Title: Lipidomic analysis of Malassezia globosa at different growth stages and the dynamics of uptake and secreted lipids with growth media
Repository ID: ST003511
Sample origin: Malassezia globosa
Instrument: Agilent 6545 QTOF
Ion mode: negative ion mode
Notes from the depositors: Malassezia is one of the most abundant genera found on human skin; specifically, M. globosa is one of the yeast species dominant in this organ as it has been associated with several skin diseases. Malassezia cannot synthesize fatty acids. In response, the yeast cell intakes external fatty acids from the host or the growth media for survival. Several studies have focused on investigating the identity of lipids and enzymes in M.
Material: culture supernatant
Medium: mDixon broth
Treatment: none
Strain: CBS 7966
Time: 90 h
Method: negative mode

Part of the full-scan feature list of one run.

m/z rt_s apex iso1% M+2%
955.970 104 1.8e3 - -
202.020 104 1.2e3 - -
176.019 105 1.2e3 - -
419.281 105 9.7e2 - -
356.282 105 1.2e3 - -
465.287 105 1.6e3 - -
155.874 105 1.2e3 - -
607.350 107 9.6e2 - -
223.798 107 1.8e3 - -
497.315 107 1.7e3 33 -
284.269 107 9.5e2 - -
169.834 108 1.9e3 - -
542.297 111 1.0e3 - -
170.833 112 2.7e3 - -
293.179 112 1.9e3 - -
479.301 112 1.8e3 - -
459.274 112 1.0e3 - -
481.300 112 2.5e3 31 -
265.149 112 2.3e3 - -
109.041 112 1.6e3 - -
434.297 112 1.0e3 - -
132.923 112 9.7e2 - -
579.300 112 9.4e2 - -
139.007 112 1.2e3 - -
827.587 112 1.2e3 64 -
480.304 112 1.1e3 - -
421.229 112 9.7e2 - -
229.182 113 1.7e3 - -
369.266 113 1.1e3 - -
305.105 113 1.6e3 - -
313.240 113 1.6e3 - -
125.900 114 2.7e3 - -
223.028 114 1.1e3 - -
449.328 114 2.0e3 26 -
811.574 114 1.6e3 48 -
315.255 114 2.2e3 33 -
172.830 114 2.1e3 - -
343.250 114 1.3e3 - -
509.293 114 1.2e3 30 -
447.313 115 2.8e3 - -
